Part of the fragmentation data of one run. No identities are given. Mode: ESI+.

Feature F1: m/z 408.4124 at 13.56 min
148.0072 172
177.9715 312
319.1483 105
325.2335 213
361.1090 85
376.2275 999
377.2122 377
378.1644 132
389.2390 95
391.3197 172

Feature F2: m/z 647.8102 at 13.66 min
441.2834 58
442.2574 21
527.3736 999
528.3628 324
529.4531 66
567.3319 114
591.2764 26
605.3207 25
630.2373 30
631.2702 28

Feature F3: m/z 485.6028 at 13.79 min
256.1371 999
257.2406 781
271.1331 637
319.1396 552
355.1809 589
441.0606 531
460.8968 613
462.2135 756
466.3135 906
467.2203 937

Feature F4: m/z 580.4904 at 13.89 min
377.2579 84
378.1824 999
379.1938 254
392.2289 73
393.1783 363
394.2247 170
506.2403 150
507.2126 57
520.2160 570
521.1563 96

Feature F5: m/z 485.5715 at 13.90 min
209.1045 285
305.0531 354
329.1338 478
371.3038 306
429.3268 329
439.3866 447
443.3527 295
451.4691 292
466.2140 999
468.3319 339

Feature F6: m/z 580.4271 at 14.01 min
378.1758 999
379.1482 215
392.1834 96
393.1808 383
394.1680 162
506.1923 234
507.1877 82
520.2162 361
521.1630 68
562.3460 69

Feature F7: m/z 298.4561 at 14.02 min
113.1462 339
171.0531 276
205.2029 259
212.1477 249
234.2092 247
235.1144 336
238.8658 314
253.0910 499
278.9702 322
279.2140 999

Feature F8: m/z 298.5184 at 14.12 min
206.0219 288
213.1792 549
219.1469 549
238.2720 559
241.2408 337
256.1875 426
279.1335 999
280.7919 376
281.1364 360
292.0217 299

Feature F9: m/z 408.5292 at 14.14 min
148.0558 99
178.0370 474
179.0754 61
232.1163 84
320.0988 92
363.2038 110
376.2029 999
377.1895 366
378.2377 62
391.2690 81

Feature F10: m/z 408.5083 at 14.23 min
178.0464 490
280.1172 84
283.2406 78
319.1063 98
363.2416 237
375.2318 128
376.1869 999
377.1835 236
378.2120 96
391.3198 94

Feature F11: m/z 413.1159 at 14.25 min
170.9779 135
189.0724 108
301.0983 999
309.2392 168
339.2180 98
345.3578 140
352.2720 85
393.3377 166
394.2666 101
396.4061 182

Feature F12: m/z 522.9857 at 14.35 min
268.3194 20
270.3396 768
271.3154 140
272.3160 45
279.1288 20
296.3464 43
298.3737 999
300.3294 50
419.2736 19
423.4067 19

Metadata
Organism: Fungi
Mass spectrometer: amaZon X
Preparation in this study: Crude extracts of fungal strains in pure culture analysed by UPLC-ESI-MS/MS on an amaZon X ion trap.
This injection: material: crude extract of pure fungal culture; method: UPLC-ESI-MS/MS, amaZon X; setting: root endosphere isolate
Dataset: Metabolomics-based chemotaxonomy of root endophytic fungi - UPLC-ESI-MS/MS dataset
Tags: Endophytes, Fungi
